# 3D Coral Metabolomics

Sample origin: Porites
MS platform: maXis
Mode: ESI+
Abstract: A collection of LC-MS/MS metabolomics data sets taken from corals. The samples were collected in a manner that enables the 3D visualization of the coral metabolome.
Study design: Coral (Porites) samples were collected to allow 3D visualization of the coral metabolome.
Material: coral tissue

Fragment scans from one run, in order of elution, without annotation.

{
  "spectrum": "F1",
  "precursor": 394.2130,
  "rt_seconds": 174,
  "peak_list": {"120.986": 28, "128.024": 20, "131.077": 25, "136.928": 23, "139.028": 34, "140.134": 24, "142.066": 26, "147.018": 21, "151.098": 22, "164.921": 24, "174.132": 25, "176.058": 27, "179.101": 21, "180.060": 46, "185.048": 21, "190.030": 29, "192.025": 29, "198.083": 30, "208.160": 26, "213.042": 20, "217.011": 22, "228.910": 25, "231.096": 20, "231.132": 21, "237.090": 26, "237.988": 32, "238.095": 26, "264.960": 19, "271.910": 29, "276.079": 21, "283.966": 25, "291.051": 34, "355.194": 25, "376.148": 20, "383.284": 25, "394.210": 100}
}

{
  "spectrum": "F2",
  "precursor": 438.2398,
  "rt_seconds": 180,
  "peak_list": {"109.052": 33, "125.101": 29, "129.093": 31, "141.063": 32, "149.086": 30, "166.049": 30, "173.087": 38, "181.054": 30, "183.079": 35, "189.042": 26, "195.042": 28, "201.074": 29, "206.057": 45, "213.134": 35, "219.113": 42, "223.121": 55, "224.929": 27, "249.103": 33, "275.052": 28, "277.094": 39, "277.166": 36, "297.074": 29, "308.150": 26, "320.221": 26, "325.152": 28, "327.137": 38, "331.995": 27, "338.916": 31, "348.924": 36, "356.154": 38, "380.995": 27, "386.149": 33, "413.362": 33, "436.184": 44, "436.704": 36, "438.240": 100}
}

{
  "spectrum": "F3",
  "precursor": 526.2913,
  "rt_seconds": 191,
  "peak_list": {"84.065": 27, "135.027": 31, "152.072": 25, "167.021": 25, "191.031": 23, "192.091": 31, "193.072": 31, "195.047": 29, "209.044": 23, "239.133": 27, "249.040": 26, "256.120": 24, "256.858": 27, "265.131": 24, "268.987": 26, "270.855": 28, "280.146": 31, "287.089": 25, "295.107": 32, "295.216": 27, "300.141": 23, "302.090": 34, "313.110": 26, "342.210": 33, "350.999": 24, "359.240": 22, "362.984": 29, "392.972": 32, "401.120": 23, "420.221": 29, "428.937": 22, "444.179": 24, "472.891": 28, "510.173": 24, "524.710": 31, "526.288": 100}
}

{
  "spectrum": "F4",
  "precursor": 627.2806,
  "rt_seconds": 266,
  "peak_list": {"99.033": 16, "125.019": 12, "156.106": 11, "157.900": 9, "202.049": 10, "277.121": 9, "280.882": 9, "296.187": 9, "305.125": 10, "311.112": 9, "323.176": 12, "337.098": 11, "341.141": 10, "352.752": 12, "363.041": 9, "372.150": 9, "372.176": 12, "375.216": 12, "377.190": 10, "385.193": 10, "387.126": 9, "395.237": 14, "413.266": 9, "418.918": 9, "423.210": 10, "426.680": 9, "429.085": 9, "452.911": 9, "487.795": 10, "494.973": 9, "497.892": 10, "528.245": 9, "539.576": 10, "571.959": 12, "596.957": 10, "627.283": 100}
}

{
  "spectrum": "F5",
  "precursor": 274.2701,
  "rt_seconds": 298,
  "peak_list": {"88.058": 8, "91.040": 15, "93.062": 11, "105.059": 13, "106.076": 16, "109.057": 7, "111.995": 8, "124.076": 8, "126.041": 9, "128.053": 8, "129.059": 7, "130.988": 10, "135.074": 7, "141.063": 10, "145.103": 10, "146.046": 6, "148.073": 5, "152.916": 9, "166.990": 5, "175.986": 6, "178.068": 7, "181.129": 9, "187.112": 7, "195.114": 11, "200.198": 6, "202.005": 7, "215.170": 8, "220.849": 8, "228.228": 9, "230.246": 8, "238.243": 4, "246.141": 6, "256.212": 5, "256.261": 31, "258.272": 6, "274.269": 100}
}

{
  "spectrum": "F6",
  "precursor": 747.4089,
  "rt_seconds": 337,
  "peak_list": {"73.931": 11, "123.030": 11, "154.012": 13, "183.109": 10, "209.090": 10, "248.726": 10, "333.194": 10, "333.223": 14, "355.184": 18, "369.199": 11, "373.931": 13, "376.732": 11, "379.180": 17, "399.215": 20, "409.121": 11, "413.220": 10, "415.234": 10, "424.764": 12, "428.204": 11, "428.994": 10, "437.116": 10, "437.191": 100, "437.880": 10, "438.196": 53, "439.202": 15, "441.051": 13, "443.195": 11, "446.226": 12, "458.925": 10, "470.202": 10, "528.720": 10, "550.900": 10, "563.047": 11, "649.933": 12, "687.386": 10, "693.246": 11}
}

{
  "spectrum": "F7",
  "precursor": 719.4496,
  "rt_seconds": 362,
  "peak_list": {"89.042": 3, "121.093": 3, "134.089": 3, "147.081": 3, "170.100": 3, "177.072": 4, "179.034": 4, "183.986": 3, "205.076": 7, "217.149": 4, "229.045": 4, "235.212": 4, "238.166": 3, "247.080": 3, "250.992": 4, "285.015": 3, "289.997": 4, "343.001": 3, "355.193": 3, "356.278": 3, "359.217": 30, "360.220": 10, "361.059": 3, "361.171": 3, "361.229": 8, "367.231": 3, "369.982": 4, "370.740": 4, "383.217": 100, "384.216": 23, "385.180": 3, "385.236": 4, "386.200": 6, "386.241": 3, "401.239": 3, "491.111": 4}
}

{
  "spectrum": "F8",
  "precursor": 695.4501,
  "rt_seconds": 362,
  "peak_list": {"121.054": 13, "163.063": 15, "205.113": 13, "211.101": 12, "227.049": 13, "229.155": 12, "251.011": 12, "255.059": 14, "291.003": 12, "321.178": 14, "321.260": 18, "328.174": 12, "332.934": 12, "335.179": 12, "337.102": 53, "338.103": 15, "338.832": 15, "342.195": 13, "344.129": 14, "357.202": 20, "359.215": 100, "360.225": 53, "361.230": 22, "363.189": 14, "367.082": 18, "375.208": 16, "381.193": 12, "383.217": 60, "384.219": 16, "385.232": 42, "389.234": 12, "405.204": 13, "407.214": 15, "455.152": 14, "549.056": 15, "644.276": 13}
}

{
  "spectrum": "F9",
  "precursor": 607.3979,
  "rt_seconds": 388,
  "peak_list": {"135.105": 5, "145.088": 5, "151.105": 4, "164.918": 6, "166.128": 4, "171.996": 5, "179.135": 12, "180.143": 4, "190.121": 4, "210.051": 4, "224.874": 4, "232.761": 5, "233.170": 4, "277.215": 12, "278.214": 11, "281.699": 4, "284.958": 4, "293.212": 5, "295.224": 8, "303.142": 5, "310.132": 4, "315.190": 100, "316.193": 7, "317.123": 6, "317.205": 86, "317.257": 6, "318.208": 18, "319.180": 4, "321.239": 4, "337.176": 4, "348.312": 4, "368.092": 5, "373.244": 4, "391.181": 4, "449.285": 4, "467.104": 4}
}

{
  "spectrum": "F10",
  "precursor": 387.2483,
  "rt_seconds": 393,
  "peak_list": {"91.043": 12, "95.073": 23, "109.050": 8, "111.073": 7, "129.063": 6, "133.053": 10, "139.070": 11, "141.056": 7, "143.075": 12, "153.061": 7, "155.025": 9, "169.098": 10, "173.129": 12, "177.122": 9, "181.089": 8, "182.107": 11, "184.122": 12, "197.119": 7, "199.060": 6, "208.114": 9, "221.121": 12, "229.117": 11, "232.121": 11, "249.128": 11, "249.156": 12, "256.018": 12, "293.154": 11, "297.283": 9, "323.877": 6, "324.320": 100, "324.368": 17, "325.325": 20, "326.328": 8, "351.227": 8, "375.185": 7, "385.080": 7}
}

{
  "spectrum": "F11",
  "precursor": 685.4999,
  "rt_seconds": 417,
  "peak_list": {"139.068": 7, "164.921": 5, "219.128": 6, "233.829": 6, "234.231": 5, "245.125": 6, "249.106": 6, "254.817": 5, "283.253": 5, "293.048": 5, "307.247": 6, "307.961": 5, "317.045": 5, "319.222": 40, "320.223": 10, "326.897": 6, "328.181": 5, "341.203": 5, "345.158": 6, "352.756": 5, "371.253": 100, "372.257": 40, "372.299": 6, "373.263": 8, "389.263": 83, "389.426": 6, "390.265": 21, "390.310": 6, "393.230": 10, "394.238": 6, "405.223": 6, "457.143": 6, "469.237": 6, "496.221": 6, "614.131": 5, "628.301": 5}
}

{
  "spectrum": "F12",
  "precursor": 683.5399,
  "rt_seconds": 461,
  "peak_list": {"105.023": 5, "109.083": 5, "117.043": 4, "127.916": 4, "142.927": 7, "147.114": 4, "177.111": 5, "185.089": 4, "250.048": 4, "256.919": 4, "268.768": 4, "275.191": 5, "280.253": 6, "288.158": 5, "291.152": 4, "311.151": 5, "349.689": 4, "351.229": 11, "352.117": 6, "352.232": 10, "353.263": 100, "354.266": 19, "354.932": 4, "355.216": 5, "355.278": 5, "357.145": 7, "357.239": 5, "358.254": 6, "362.825": 5, "369.218": 4, "373.231": 4, "375.158": 4, "471.163": 4, "532.383": 4, "551.498": 4, "645.037": 6}
}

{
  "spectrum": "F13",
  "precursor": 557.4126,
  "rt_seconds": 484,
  "peak_list": {"89.045": 24, "95.038": 15, "97.090": 14, "102.058": 20, "111.057": 15, "112.105": 14, "117.083": 18, "123.934": 15, "124.075": 16, "133.077": 100, "144.070": 22, "155.093": 34, "162.865": 13, "166.081": 33, "176.129": 13, "177.106": 59, "181.009": 17, "188.100": 16, "190.112": 18, "199.116": 22, "208.131": 15, "221.135": 31, "232.129": 17, "258.822": 13, "269.274": 13, "271.179": 13, "313.305": 15, "327.062": 13, "327.210": 13, "347.159": 14, "432.303": 18, "506.310": 17, "519.342": 14, "538.501": 12, "548.916": 14, "551.901": 14}
}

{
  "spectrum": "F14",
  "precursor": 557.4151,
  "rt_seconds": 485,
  "peak_list": {"85.086": 15, "87.028": 13, "89.046": 42, "97.091": 17, "102.056": 30, "113.119": 13, "114.039": 13, "115.133": 15, "117.080": 42, "120.984": 15, "124.067": 15, "127.137": 16, "133.075": 100, "144.069": 13, "144.097": 17, "155.087": 14, "164.097": 25, "166.085": 14, "177.105": 33, "185.032": 13, "188.094": 21, "197.015": 13, "221.132": 64, "225.241": 13, "242.276": 14, "243.146": 13, "265.163": 24, "269.273": 14, "269.708": 13, "310.198": 16, "313.309": 16, "377.214": 18, "413.276": 13, "493.480": 13, "551.374": 14, "551.472": 13}
}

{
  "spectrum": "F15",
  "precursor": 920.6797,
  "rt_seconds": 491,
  "peak_list": {"89.045": 21, "96.906": 30, "117.080": 28, "133.075": 83, "134.080": 28, "136.148": 25, "141.157": 26, "177.099": 100, "178.110": 22, "185.070": 29, "198.853": 21, "221.131": 22, "233.022": 21, "266.155": 31, "270.280": 26, "283.179": 22, "294.196": 34, "301.207": 25, "313.303": 24, "314.316": 39, "371.230": 21, "384.881": 21, "441.261": 27, "456.293": 24, "546.608": 24, "644.815": 22, "648.354": 21, "722.000": 25, "724.229": 22, "784.441": 26, "790.991": 21, "855.363": 24, "903.652": 34, "904.688": 21, "917.086": 21, "920.680": 53}
}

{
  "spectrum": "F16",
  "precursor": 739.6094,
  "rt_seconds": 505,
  "peak_list": {"171.004": 12, "196.863": 14, "231.184": 13, "239.983": 13, "254.819": 13, "256.815": 30, "258.809": 20, "260.812": 12, "306.855": 11, "309.829": 21, "311.820": 20, "313.817": 12, "314.783": 22, "315.804": 12, "316.780": 13, "318.846": 13, "359.865": 15, "360.827": 18, "361.868": 19, "362.822": 16, "363.917": 12, "364.820": 27, "365.783": 45, "366.888": 14, "367.784": 24, "369.776": 26, "372.729": 11, "381.295": 100, "382.299": 27, "418.825": 14, "420.785": 24, "422.784": 13, "423.746": 26, "426.685": 14, "471.791": 22, "718.448": 12}
}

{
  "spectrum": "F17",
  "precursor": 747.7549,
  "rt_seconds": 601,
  "peak_list": {"80.934": 17, "127.041": 14, "137.084": 15, "254.827": 17, "256.814": 26, "291.980": 16, "309.277": 15, "313.008": 16, "314.779": 17, "323.802": 13, "335.284": 14, "337.096": 21, "367.778": 29, "369.773": 29, "370.739": 25, "372.734": 100, "374.737": 44, "375.832": 14, "376.732": 25, "415.211": 18, "424.781": 19, "425.737": 40, "428.699": 42, "428.764": 15, "429.729": 40, "430.696": 51, "432.690": 42, "476.765": 14, "478.745": 17, "480.741": 21, "483.703": 14, "485.691": 14, "529.772": 14, "533.737": 20, "577.458": 15, "628.998": 14}
}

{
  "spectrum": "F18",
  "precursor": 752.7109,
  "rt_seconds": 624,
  "peak_list": {"189.880": 14, "215.135": 17, "231.063": 20, "232.898": 15, "256.816": 23, "297.818": 14, "300.280": 14, "314.776": 21, "315.864": 16, "342.969": 16, "354.922": 13, "370.978": 15, "372.741": 22, "374.737": 43, "374.836": 15, "376.730": 23, "395.333": 16, "427.738": 19, "428.695": 37, "429.115": 16, "429.735": 15, "430.695": 83, "432.694": 100, "434.695": 46, "436.690": 19, "447.740": 14, "457.071": 20, "482.727": 16, "483.695": 20, "485.696": 32, "486.656": 29, "486.729": 16, "488.652": 70, "490.650": 16, "541.674": 27, "660.968": 14}
}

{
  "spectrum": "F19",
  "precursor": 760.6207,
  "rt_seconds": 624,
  "peak_list": {"82.011": 17, "196.858": 18, "237.106": 16, "254.818": 21, "256.813": 41, "262.011": 16, "264.750": 22, "277.322": 16, "310.745": 18, "311.250": 16, "312.130": 16, "312.783": 15, "323.080": 16, "345.706": 15, "370.742": 17, "372.732": 30, "384.940": 17, "415.820": 16, "418.727": 18, "428.707": 19, "430.707": 24, "432.693": 30, "434.687": 25, "438.692": 19, "486.660": 16, "488.658": 38, "490.652": 100, "492.655": 74, "538.253": 18, "539.757": 17, "544.627": 32, "546.617": 64, "548.615": 61, "550.612": 41, "602.570": 41, "604.580": 23}
}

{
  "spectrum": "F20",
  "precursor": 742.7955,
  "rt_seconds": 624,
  "peak_list": {"82.930": 13, "140.898": 14, "165.100": 17, "196.854": 14, "198.849": 15, "221.021": 14, "256.816": 42, "258.806": 25, "280.094": 13, "286.027": 14, "300.152": 15, "312.776": 35, "314.777": 31, "318.754": 13, "361.369": 14, "364.827": 14, "365.787": 41, "367.781": 100, "368.340": 15, "369.779": 42, "370.737": 16, "371.777": 24, "372.738": 53, "373.159": 13, "418.780": 15, "420.792": 20, "422.787": 21, "423.745": 37, "428.696": 34, "471.785": 21, "473.790": 19, "477.774": 23, "533.738": 14, "566.885": 13, "619.038": 13, "621.419": 13}
}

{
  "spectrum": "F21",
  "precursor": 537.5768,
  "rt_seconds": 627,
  "peak_list": {"88.062": 23, "147.049": 22, "148.078": 26, "150.039": 19, "155.085": 21, "167.984": 31, "170.054": 22, "177.083": 21, "191.026": 35, "198.859": 28, "217.079": 27, "241.108": 26, "254.247": 18, "256.253": 42, "256.993": 25, "257.260": 25, "276.886": 29, "281.293": 24, "282.275": 37, "283.282": 46, "284.114": 22, "284.294": 72, "285.293": 27, "299.291": 23, "301.135": 20, "333.054": 24, "335.103": 19, "335.209": 19, "443.339": 23, "449.251": 21, "491.169": 19, "501.296": 21, "519.162": 27, "533.114": 23, "534.818": 31, "537.574": 100}
}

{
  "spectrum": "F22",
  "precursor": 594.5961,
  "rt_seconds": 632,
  "peak_list": {"148.080": 11, "162.987": 8, "164.908": 13, "165.074": 8, "165.102": 9, "196.853": 12, "209.073": 16, "215.996": 9, "220.986": 9, "241.077": 15, "257.085": 8, "272.763": 10, "282.284": 25, "297.146": 9, "302.813": 9, "303.132": 9, "309.322": 18, "310.308": 100, "311.309": 51, "327.156": 9, "327.192": 9, "327.334": 17, "328.329": 9, "333.235": 10, "352.096": 9, "361.127": 10, "371.158": 13, "374.055": 11, "418.910": 11, "427.210": 10, "464.316": 9, "467.229": 11, "479.315": 9, "510.564": 10, "591.574": 8, "592.522": 10}
}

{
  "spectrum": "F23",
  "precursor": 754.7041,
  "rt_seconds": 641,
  "peak_list": {"115.065": 11, "152.082": 9, "163.101": 13, "190.093": 9, "237.023": 11, "254.818": 15, "256.815": 28, "261.940": 11, "287.235": 9, "289.940": 11, "312.773": 9, "350.806": 10, "364.968": 9, "372.728": 16, "374.733": 12, "376.734": 15, "377.994": 9, "380.720": 13, "383.755": 11, "428.700": 24, "430.696": 37, "432.692": 56, "434.688": 55, "436.682": 27, "448.885": 11, "451.732": 12, "465.314": 11, "480.744": 11, "485.697": 9, "487.686": 10, "488.659": 100, "489.685": 9, "490.653": 47, "532.645": 9, "544.629": 9, "546.621": 12}
}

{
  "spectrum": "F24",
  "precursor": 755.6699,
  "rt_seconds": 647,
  "peak_list": {"184.006": 19, "189.061": 18, "196.857": 18, "198.854": 36, "254.820": 73, "256.815": 34, "292.161": 19, "312.776": 21, "316.775": 32, "321.100": 21, "370.728": 38, "371.847": 22, "372.734": 40, "374.738": 27, "381.693": 25, "428.715": 24, "429.493": 24, "430.691": 75, "432.691": 100, "434.689": 99, "436.692": 22, "438.680": 20, "483.694": 18, "485.696": 37, "486.571": 21, "486.654": 57, "487.691": 36, "488.541": 27, "488.659": 46, "489.683": 22, "492.446": 21, "517.938": 19, "538.706": 31, "544.616": 52, "546.610": 43, "695.001": 19}
}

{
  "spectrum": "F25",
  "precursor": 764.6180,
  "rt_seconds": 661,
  "peak_list": {"80.934": 18, "138.898": 17, "140.895": 19, "168.030": 20, "199.089": 18, "249.169": 18, "254.819": 63, "256.820": 43, "258.813": 42, "289.929": 19, "299.120": 17, "337.191": 17, "368.024": 18, "370.740": 32, "372.736": 54, "416.315": 20, "428.696": 26, "430.698": 34, "432.696": 100, "434.688": 39, "436.679": 30, "486.664": 23, "488.657": 53, "492.653": 49, "544.622": 19, "546.613": 49, "548.607": 97, "550.609": 50, "552.609": 36, "554.601": 18, "596.254": 17, "602.583": 23, "604.585": 29, "606.575": 43, "608.571": 18, "762.819": 19}
}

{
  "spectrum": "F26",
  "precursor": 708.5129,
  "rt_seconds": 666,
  "peak_list": {"151.003": 11, "191.095": 16, "196.857": 11, "235.087": 13, "254.819": 21, "254.999": 12, "256.816": 19, "264.844": 12, "294.924": 12, "304.980": 12, "311.813": 13, "312.837": 11, "326.937": 13, "355.285": 12, "360.143": 12, "363.008": 13, "365.770": 11, "419.082": 12, "439.204": 16, "440.218": 14, "474.996": 11, "478.237": 13, "495.266": 63, "496.271": 18, "498.306": 11, "511.338": 12, "551.327": 88, "552.332": 43, "553.327": 12, "607.389": 100, "607.500": 12, "608.397": 43, "663.454": 81, "664.454": 59, "685.180": 13, "705.527": 13}
}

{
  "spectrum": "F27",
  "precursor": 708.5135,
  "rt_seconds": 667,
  "peak_list": {"105.044": 13, "180.787": 12, "256.814": 10, "256.948": 9, "259.129": 11, "262.101": 10, "264.853": 10, "276.030": 12, "282.705": 10, "284.291": 10, "288.996": 13, "315.201": 9, "348.929": 10, "415.123": 11, "439.197": 20, "440.230": 10, "468.941": 9, "470.772": 10, "493.365": 9, "495.262": 38, "496.265": 29, "496.448": 11, "507.914": 12, "551.325": 84, "552.326": 30, "553.334": 14, "554.333": 10, "607.395": 100, "607.848": 11, "608.394": 26, "608.534": 12, "609.403": 31, "663.453": 56, "664.451": 37, "665.439": 10, "707.012": 9}
}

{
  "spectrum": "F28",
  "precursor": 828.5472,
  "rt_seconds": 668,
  "peak_list": {"59.010": 5, "84.084": 4, "123.070": 4, "124.076": 17, "124.098": 5, "141.070": 4, "148.082": 7, "148.107": 6, "162.097": 14, "163.094": 4, "164.113": 9, "165.104": 25, "166.090": 100, "167.081": 4, "168.105": 12, "169.087": 7, "221.920": 4, "254.820": 5, "258.815": 3, "276.032": 4, "324.818": 4, "355.059": 4, "379.250": 5, "391.948": 4, "397.120": 4, "412.825": 4, "443.212": 4, "456.862": 3, "457.820": 4, "457.873": 4, "553.662": 4, "603.253": 4, "622.414": 4, "655.799": 4, "685.435": 5, "826.472": 4}
}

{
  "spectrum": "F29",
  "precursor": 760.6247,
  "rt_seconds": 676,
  "peak_list": {"101.062": 16, "178.894": 16, "196.859": 22, "198.856": 26, "211.037": 14, "232.048": 16, "254.817": 23, "256.815": 32, "258.810": 16, "280.865": 16, "284.263": 13, "314.777": 25, "323.144": 13, "362.828": 19, "370.734": 22, "376.725": 16, "381.774": 14, "405.058": 13, "428.696": 27, "430.693": 34, "432.687": 17, "434.684": 25, "436.686": 14, "438.682": 13, "442.722": 16, "480.337": 16, "486.659": 19, "488.655": 33, "494.650": 33, "544.605": 17, "546.612": 39, "548.609": 100, "550.607": 27, "552.616": 20, "604.579": 14, "757.567": 14}
}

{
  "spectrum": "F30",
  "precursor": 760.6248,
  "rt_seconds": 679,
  "peak_list": {"127.067": 12, "196.856": 40, "198.855": 23, "208.885": 12, "254.813": 27, "256.815": 50, "258.808": 18, "258.853": 12, "261.968": 13, "278.103": 13, "290.118": 12, "314.778": 18, "333.005": 12, "337.157": 12, "359.865": 16, "370.750": 21, "372.730": 13, "428.698": 26, "430.689": 39, "432.692": 38, "434.689": 26, "471.797": 14, "481.898": 14, "486.652": 13, "488.657": 52, "490.652": 100, "522.943": 13, "545.652": 18, "546.609": 52, "548.610": 39, "549.649": 14, "550.598": 18, "550.636": 14, "587.561": 23, "602.573": 12, "700.554": 12}
}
